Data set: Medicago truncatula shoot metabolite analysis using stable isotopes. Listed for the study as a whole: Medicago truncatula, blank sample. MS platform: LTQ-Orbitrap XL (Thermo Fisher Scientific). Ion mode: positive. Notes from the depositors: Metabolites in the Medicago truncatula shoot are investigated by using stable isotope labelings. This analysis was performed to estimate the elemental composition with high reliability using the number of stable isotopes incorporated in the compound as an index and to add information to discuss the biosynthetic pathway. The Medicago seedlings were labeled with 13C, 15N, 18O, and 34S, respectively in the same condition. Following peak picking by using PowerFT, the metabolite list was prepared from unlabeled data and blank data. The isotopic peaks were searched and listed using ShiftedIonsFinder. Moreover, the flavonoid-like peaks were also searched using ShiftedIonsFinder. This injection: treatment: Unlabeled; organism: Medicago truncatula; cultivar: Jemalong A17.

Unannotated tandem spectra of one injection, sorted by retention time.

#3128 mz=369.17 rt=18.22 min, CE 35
351.18[999]
182.08[210]
336.98[190]
333.27[38]
164.14[15]

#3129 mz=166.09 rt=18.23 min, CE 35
120.13[999]
149.02[34]

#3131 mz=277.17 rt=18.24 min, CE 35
260.24[999]
217.21[262]
114.06[225]
261.24[156]
218.21[110]
115.10[106]
147.02[72]
235.21[48]
231.07[34]
259.18[26]
131.13[14]
157.19[13]
258.10[11]
219.28[11]

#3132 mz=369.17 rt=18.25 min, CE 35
351.22[999]
182.11[197]
336.90[195]
333.24[34]
164.19[14]
319.07[13]

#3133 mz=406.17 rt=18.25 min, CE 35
295.02[999]
361.27[654]
259.17[484]
288.15[435]
348.90[330]
274.23[326]
322.92[325]
362.30[274]
277.12[248]
288.87[227]
216.89[197]
389.31[192]
294.41[160]
163.00[158]
241.16[132]
258.52[106]
145.06[96]
353.16[92]

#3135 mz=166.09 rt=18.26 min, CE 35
120.04[999]
149.12[58]
148.06[16]
124.07[13]

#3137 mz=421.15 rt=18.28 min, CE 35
403.87[999]
385.91[839]
403.20[341]
156.14[233]
367.97[204]
385.23[135]
307.15[78]
375.18[70]
289.19[58]
231.00[49]
377.25[46]
138.06[42]
163.05[42]
367.32[37]
213.06[31]
137.01[31]
376.16[30]
384.63[26]

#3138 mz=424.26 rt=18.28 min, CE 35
209.14[999]
389.08[528]
388.41[417]
406.31[364]
227.34[246]
371.01[180]
361.25[180]
295.13[153]
226.69[135]
378.14[125]
379.15[92]
370.30[89]
360.09[89]
415.15[88]
352.84[86]
191.21[78]
407.23[76]
303.26[53]

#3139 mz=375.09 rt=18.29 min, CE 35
127.02[999]
227.13[128]
331.25[105]
357.28[76]
167.20[36]
343.21[31]
356.42[26]
329.05[26]
199.13[20]
148.10[18]
230.87[16]
289.10[15]
268.22[15]
228.18[15]
330.14[12]
313.31[12]
339.19[11]

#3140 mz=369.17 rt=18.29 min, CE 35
351.16[999]
182.12[210]
336.91[173]
333.22[51]
327.38[27]
336.25[21]
164.12[19]
359.51[14]
319.13[14]
334.22[13]
324.08[11]
345.30[11]
352.19[11]

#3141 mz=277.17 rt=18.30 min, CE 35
260.16[999]
217.14[189]
114.06[173]
115.07[82]
218.21[58]
235.15[50]
146.97[50]
131.09[25]
231.17[19]
261.05[16]
249.24[12]
157.15[11]
263.21[10]

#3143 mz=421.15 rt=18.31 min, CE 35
403.92[999]
385.98[756]
403.32[450]
385.35[243]
156.06[233]
367.96[185]
288.93[66]
307.13[66]
375.16[62]
138.12[62]
231.13[58]
377.22[50]
301.30[44]
163.02[41]
137.10[38]
384.50[37]
367.33[33]
213.19[33]

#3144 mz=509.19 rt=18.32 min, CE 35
492.17[999]
377.19[422]
491.46[392]
477.21[295]
302.16[274]
285.14[241]
270.14[121]
352.13[113]
268.16[112]
170.10[92]
208.14[89]
474.12[86]
490.65[62]
459.18[29]
320.28[19]
293.17[19]
353.20[18]
475.30[17]

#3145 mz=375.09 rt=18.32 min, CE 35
127.03[999]
331.22[132]
227.12[67]
357.22[48]
343.19[35]
356.37[23]
231.09[21]
289.10[17]
328.86[16]
167.13[13]
339.05[13]

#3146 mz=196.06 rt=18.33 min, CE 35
178.08[999]
138.09[90]
139.04[44]
110.06[32]
154.93[30]
153.12[14]
186.48[13]
162.00[11]

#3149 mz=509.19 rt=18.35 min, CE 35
492.20[999]
377.15[422]
491.37[390]
477.23[291]
302.12[279]
285.09[235]
493.31[191]
352.13[117]
270.18[100]
208.18[91]
268.25[85]
170.04[78]
474.12[75]
490.58[57]
378.23[47]
478.28[47]
446.32[34]
303.25[32]

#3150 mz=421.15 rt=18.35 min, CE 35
403.76[999]
385.94[627]
156.06[201]
377.28[153]
367.96[140]
385.28[132]
231.01[58]
137.99[54]
402.61[49]
335.22[37]
307.15[34]
367.32[29]
375.16[24]
288.92[23]
213.09[18]
411.56[17]
199.20[16]
361.39[13]

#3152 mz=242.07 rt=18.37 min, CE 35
224.06[999]
196.02[31]
83.96[21]
201.11[11]

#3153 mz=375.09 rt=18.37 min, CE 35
127.08[999]
331.22[376]
357.19[126]
227.15[49]
356.26[46]
343.26[38]
289.17[33]
330.10[26]
328.88[24]
204.16[23]
365.54[20]
315.19[19]
358.14[18]
203.18[18]
313.34[18]
339.21[16]
148.10[14]
231.11[14]

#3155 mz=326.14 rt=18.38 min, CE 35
290.96[999]
231.01[270]
273.10[126]
249.10[99]
292.02[57]
105.01[31]
248.40[29]
126.99[26]
280.19[25]
308.18[18]
266.01[14]
307.09[14]
274.10[12]
232.19[12]
289.47[11]
309.22[11]
212.87[10]
281.24[10]

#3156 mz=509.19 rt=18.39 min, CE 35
492.19[999]
491.42[426]
377.23[410]
477.24[299]
302.19[298]
285.12[225]
268.19[127]
270.20[122]
170.16[98]
352.10[92]
208.14[84]
490.40[70]
474.36[61]
465.19[58]
421.25[55]
473.73[40]
459.02[26]
293.22[24]

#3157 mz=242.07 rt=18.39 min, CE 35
224.08[999]
196.06[34]
84.03[19]
214.23[10]

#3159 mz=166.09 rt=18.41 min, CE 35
120.04[999]
149.13[43]
148.08[14]
123.98[12]

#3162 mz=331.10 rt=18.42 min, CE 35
287.25[999]
245.08[64]
313.18[44]
227.21[36]
271.26[33]
269.28[24]
285.24[16]
314.09[16]

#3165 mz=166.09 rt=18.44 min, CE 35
120.08[999]
149.08[57]
124.02[15]
148.06[13]

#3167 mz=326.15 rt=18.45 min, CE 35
290.97[999]
230.93[257]
273.11[123]
249.04[91]
291.98[58]
126.99[31]
104.97[27]
248.39[18]
266.05[15]
232.04[14]
274.11[13]
309.18[13]
308.30[12]

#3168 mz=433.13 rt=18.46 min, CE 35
127.01[999]
307.11[149]
389.34[122]
289.04[49]
205.10[33]
415.24[25]
163.08[21]
387.17[20]
347.34[16]

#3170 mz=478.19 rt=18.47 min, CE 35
433.03[999]
460.20[72]
459.30[68]
462.85[35]
320.31[29]
469.39[26]
311.23[19]
434.17[18]
431.68[15]
345.22[13]
312.20[13]
415.24[12]
455.60[11]
442.04[11]
446.51[10]

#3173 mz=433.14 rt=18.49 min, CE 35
127.01[999]
307.06[121]
289.09[41]
389.37[24]
205.12[21]
163.07[14]
387.24[12]
388.18[11]

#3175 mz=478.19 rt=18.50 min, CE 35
433.00[999]
460.32[24]
345.09[19]
459.50[18]
463.25[14]
312.23[14]
320.11[12]

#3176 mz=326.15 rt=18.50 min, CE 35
290.92[999]
231.01[274]
273.07[115]
249.21[82]
105.07[35]
308.18[34]
127.04[33]
248.54[32]
307.33[16]
266.25[15]
211.08[14]
281.13[12]
280.12[12]
309.16[11]

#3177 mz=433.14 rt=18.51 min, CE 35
127.01[999]
127.98[715]
416.27[234]
390.32[219]
308.08[179]
388.14[105]
424.95[87]
307.05[86]
389.31[66]
417.29[63]
290.13[57]
399.55[57]
391.98[56]
374.41[50]
206.24[46]
362.50[43]
348.07[42]
289.31[39]

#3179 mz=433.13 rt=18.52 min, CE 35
127.05[999]
307.06[112]
289.17[54]
205.04[23]
387.25[21]
163.06[10]
415.33[10]

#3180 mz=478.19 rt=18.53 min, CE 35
433.09[999]
460.30[46]
345.26[37]
462.95[27]
459.49[19]
357.12[19]
320.23[18]
312.22[16]
311.25[11]

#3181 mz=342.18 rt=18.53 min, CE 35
324.75[999]
163.02[784]
323.97[195]
117.11[113]
297.23[107]
127.16[32]
135.12[25]
296.42[16]
279.25[12]
229.37[11]

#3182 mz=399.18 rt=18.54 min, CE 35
381.13[999]
212.13[281]
363.19[145]
295.01[141]
182.08[90]
166.11[63]
258.89[45]
219.09[39]
249.06[38]
194.11[29]
335.14[26]
296.13[26]
317.21[23]
163.03[20]
199.93[19]
198.13[16]
353.06[16]
277.06[16]

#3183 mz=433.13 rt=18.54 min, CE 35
127.06[999]
128.11[637]
390.11[279]
416.24[168]
388.15[122]
402.36[119]
308.14[99]
307.28[87]
272.16[72]
371.16[68]
372.28[56]
424.96[55]
288.73[52]
348.15[39]
162.85[38]
418.30[35]
289.75[34]
353.23[30]

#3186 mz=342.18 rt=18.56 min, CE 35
324.72[999]
162.96[663]
117.12[84]
323.55[73]
297.24[54]
127.18[19]
135.01[16]
296.51[16]
333.06[10]

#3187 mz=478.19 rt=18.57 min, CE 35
432.99[999]
462.66[170]
460.16[106]
345.06[49]
448.12[39]
471.52[36]
434.16[33]
461.14[30]
320.28[29]
442.15[27]
357.27[26]
459.27[25]
469.33[21]
311.27[17]
463.41[16]
456.94[15]
455.29[15]
448.97[14]

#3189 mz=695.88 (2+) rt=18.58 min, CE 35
687.22[999]
664.51[874]
893.59[649]
593.46[405]
792.64[286]
393.34[237]
480.21[212]
665.51[205]
894.62[199]
351.22[186]
1022.72[169]
562.64[153]
492.47[137]
1123.65[137]
599.32[128]
678.39[116]
798.41[93]
369.29[91]

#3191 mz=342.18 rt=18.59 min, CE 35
324.76[999]
162.96[554]
324.00[110]
323.15[88]
297.29[60]
117.01[59]
325.94[28]
296.19[22]
302.98[18]
249.99[17]
127.15[15]
248.90[15]
135.15[15]
295.06[14]
303.72[12]
305.51[11]
279.24[11]

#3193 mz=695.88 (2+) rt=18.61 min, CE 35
687.21[999]
664.48[707]
893.65[502]
593.50[333]
792.59[274]
665.62[225]
393.42[210]
894.61[194]
351.25[184]
480.21[176]
492.51[169]
599.30[137]
1022.64[136]
1123.69[129]
562.46[116]
678.32[114]
793.73[90]
798.43[86]

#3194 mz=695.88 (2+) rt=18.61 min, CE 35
687.23[999]
664.51[855]
893.61[530]
593.53[403]
894.59[291]
665.56[254]
792.62[244]
393.35[228]
480.22[181]
351.24[174]
562.61[158]
1022.65[138]
793.63[135]
492.54[125]
594.48[123]
599.28[122]
688.18[112]
798.56[111]

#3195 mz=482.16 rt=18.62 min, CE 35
361.15[999]
305.13[16]
464.17[15]
419.15[11]

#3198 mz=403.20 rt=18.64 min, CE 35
241.14[999]
385.28[726]
223.15[370]
333.17[158]
183.18[132]
139.05[91]
121.06[63]
205.17[62]
154.22[31]
181.15[24]
335.16[21]
271.14[15]
359.17[15]
155.18[14]
165.13[12]
357.34[12]
163.21[12]
393.59[12]

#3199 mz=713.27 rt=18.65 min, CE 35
681.23[999]
379.29[706]
318.19[625]
347.16[370]
300.07[272]
336.21[180]
319.29[174]
335.38[130]
272.23[125]
680.59[122]
362.30[103]
361.30[102]
301.23[100]
695.33[93]
271.25[81]
329.19[78]
317.16[59]
337.27[58]

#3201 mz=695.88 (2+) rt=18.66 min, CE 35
687.25[999]
664.51[820]
893.65[595]
593.47[338]
665.50[263]
792.57[254]
894.69[233]
480.14[182]
351.20[176]
678.30[162]
393.39[160]
562.45[148]
492.42[135]
677.34[123]
1123.69[122]
1022.66[120]
599.31[99]
780.54[94]

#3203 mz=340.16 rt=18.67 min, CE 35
248.97[999]
304.73[233]
322.81[179]
322.15[25]
303.27[24]
321.17[17]
231.10[15]
266.08[14]

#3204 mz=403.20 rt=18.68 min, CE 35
241.11[999]
385.26[696]
223.27[354]
183.05[142]
333.20[122]
139.01[72]
121.07[60]
205.18[55]
335.20[51]
181.12[20]
271.18[13]
163.20[13]
359.31[12]
154.13[11]
357.08[11]
394.68[10]

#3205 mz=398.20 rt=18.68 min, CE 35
294.99[999]
259.01[206]
313.04[151]
335.03[137]
248.99[81]
317.15[73]
276.94[61]
380.28[41]
312.38[40]
352.62[39]
201.16[38]
162.99[38]
241.02[37]
230.94[34]
353.32[33]
379.30[27]
216.93[26]
363.10[25]

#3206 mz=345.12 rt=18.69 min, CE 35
301.21[999]
271.20[700]
241.13[384]
289.16[360]
227.16[330]
229.15[190]
259.21[180]
327.21[117]
245.21[116]
185.10[73]
326.16[56]
127.05[54]
283.15[54]
167.11[41]
125.10[36]
299.34[23]
335.98[19]
298.46[16]

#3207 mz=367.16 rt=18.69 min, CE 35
281.22[999]
349.04[739]
335.18[729]
323.25[459]
348.25[160]
249.12[119]
307.25[110]
241.25[95]
350.19[91]
331.10[73]
231.10[64]
321.23[60]
358.49[47]
248.45[38]
338.99[37]
332.07[37]
337.06[36]
305.17[34]

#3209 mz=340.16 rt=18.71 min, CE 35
248.95[999]
304.64[243]
322.74[188]
303.47[25]
266.08[19]
231.04[13]
321.51[10]

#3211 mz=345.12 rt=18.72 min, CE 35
301.15[999]
271.13[851]
289.17[411]
241.20[368]
227.14[340]
229.14[249]
259.17[212]
245.14[137]
185.06[92]
327.18[75]
326.26[50]
283.33[46]
127.05[45]
125.07[43]
167.11[34]
299.06[20]
139.06[15]
313.21[14]

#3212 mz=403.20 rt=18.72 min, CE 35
241.21[999]
385.24[830]
223.12[421]
333.14[197]
183.13[140]
139.15[109]
335.29[83]
205.20[64]
154.10[62]
121.10[60]
357.25[56]
359.15[38]
181.13[20]
362.24[18]
163.21[16]
271.15[16]
367.26[15]
165.14[14]

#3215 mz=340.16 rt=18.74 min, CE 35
248.96[999]
304.81[219]
322.81[171]
303.51[29]
304.19[25]
322.19[22]
266.09[18]
231.06[10]

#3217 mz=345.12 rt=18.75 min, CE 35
301.24[999]
271.13[726]
241.17[404]
289.13[387]
227.11[310]
229.17[190]
259.17[137]
245.09[134]
327.36[103]
185.03[99]
283.31[65]
127.04[48]
167.02[36]
228.12[32]
326.35[31]
125.03[30]
299.22[28]
335.52[15]

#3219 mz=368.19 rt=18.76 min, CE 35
336.18[999]
335.23[479]
350.26[431]
249.04[210]
327.29[165]
282.24[135]
349.23[135]
324.26[130]
345.15[126]
359.19[119]
351.10[100]
281.34[87]
168.03[79]
322.10[59]
333.04[57]
359.92[54]
210.12[49]
321.06[43]

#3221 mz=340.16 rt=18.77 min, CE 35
249.00[999]
304.69[210]
322.75[197]
303.50[31]
322.10[21]
266.17[17]
231.09[15]
321.12[12]

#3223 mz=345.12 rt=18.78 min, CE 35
301.17[999]
271.08[724]
241.16[396]
289.14[355]
227.08[289]
259.21[230]
229.09[198]
327.22[189]
245.20[140]
326.35[111]
185.13[85]
228.19[77]
125.10[51]
298.90[49]
283.26[41]
328.25[36]
127.04[35]
167.06[33]

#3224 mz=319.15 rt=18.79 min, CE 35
277.17[999]
284.19[595]
302.17[274]
301.23[251]
291.02[94]
273.13[43]
205.11[27]
259.26[24]
234.20[18]
258.64[15]

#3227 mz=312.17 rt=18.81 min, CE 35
294.96[999]
294.28[137]
163.06[55]
293.23[34]
258.93[16]
145.05[15]
132.96[13]

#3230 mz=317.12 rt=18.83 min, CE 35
185.07[999]
155.13[433]
203.15[405]
299.07[138]
276.09[23]
231.19[23]
281.35[22]
288.99[21]
271.31[18]
143.11[15]
273.14[11]
300.20[11]

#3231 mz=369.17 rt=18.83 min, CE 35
182.10[999]
336.86[841]
351.11[150]
164.09[72]
319.25[69]
350.43[24]
325.23[16]
333.24[15]
327.31[14]
323.10[13]

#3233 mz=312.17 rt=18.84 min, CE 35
294.85[999]
163.01[52]
293.41[20]
145.02[14]

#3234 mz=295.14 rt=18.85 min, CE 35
162.97[999]
166.09[772]
145.11[598]
133.03[234]
127.02[227]
258.87[210]
120.07[173]
277.17[124]
278.22[74]
96.98[72]
84.97[65]
104.90[38]
231.07[36]
109.08[33]
87.08[32]
240.98[29]
276.34[28]
249.20[23]

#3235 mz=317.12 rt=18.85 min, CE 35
185.03[999]
155.15[427]
203.08[373]
299.16[70]
271.15[24]
231.21[21]
281.12[12]
276.01[11]

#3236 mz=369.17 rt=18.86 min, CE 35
182.17[999]
336.96[789]
351.08[202]
336.22[140]
319.26[81]
164.12[70]
333.15[28]
360.02[18]
325.35[16]
323.37[11]
345.00[10]

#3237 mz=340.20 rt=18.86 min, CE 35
249.07[999]
322.29[364]
304.84[198]
322.96[160]
295.16[64]
294.27[64]
303.86[53]
277.07[52]
321.47[50]
178.15[47]
320.25[40]
299.22[33]
259.15[27]
331.20[24]
283.81[20]
231.27[18]
104.98[17]
220.18[17]

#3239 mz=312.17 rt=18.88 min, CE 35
294.85[999]
162.92[54]
258.90[15]
145.01[12]

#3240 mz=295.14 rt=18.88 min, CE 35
162.99[999]
166.04[881]
145.08[549]
127.13[213]
132.93[211]
259.03[189]
120.10[182]
277.19[137]
150.16[97]
278.28[87]
96.99[63]
85.02[55]
104.96[43]
109.13[43]
230.87[40]
249.13[31]
250.23[31]
276.47[29]

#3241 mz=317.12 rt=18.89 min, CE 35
185.08[999]
155.03[456]
203.04[435]
299.17[101]
271.03[21]
281.20[18]
300.17[13]
273.29[11]
188.04[10]

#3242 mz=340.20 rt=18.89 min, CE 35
248.97[999]
322.14[629]
323.00[213]
304.64[201]
295.10[117]
293.96[113]
277.19[72]
303.60[52]
266.25[43]
177.46[42]
298.60[42]
311.83[40]
178.17[39]
219.16[37]
159.95[31]
105.09[30]
320.14[28]
241.06[26]

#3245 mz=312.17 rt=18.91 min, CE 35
294.93[999]
294.24[163]
163.12[51]
133.06[14]
145.09[12]
258.81[11]
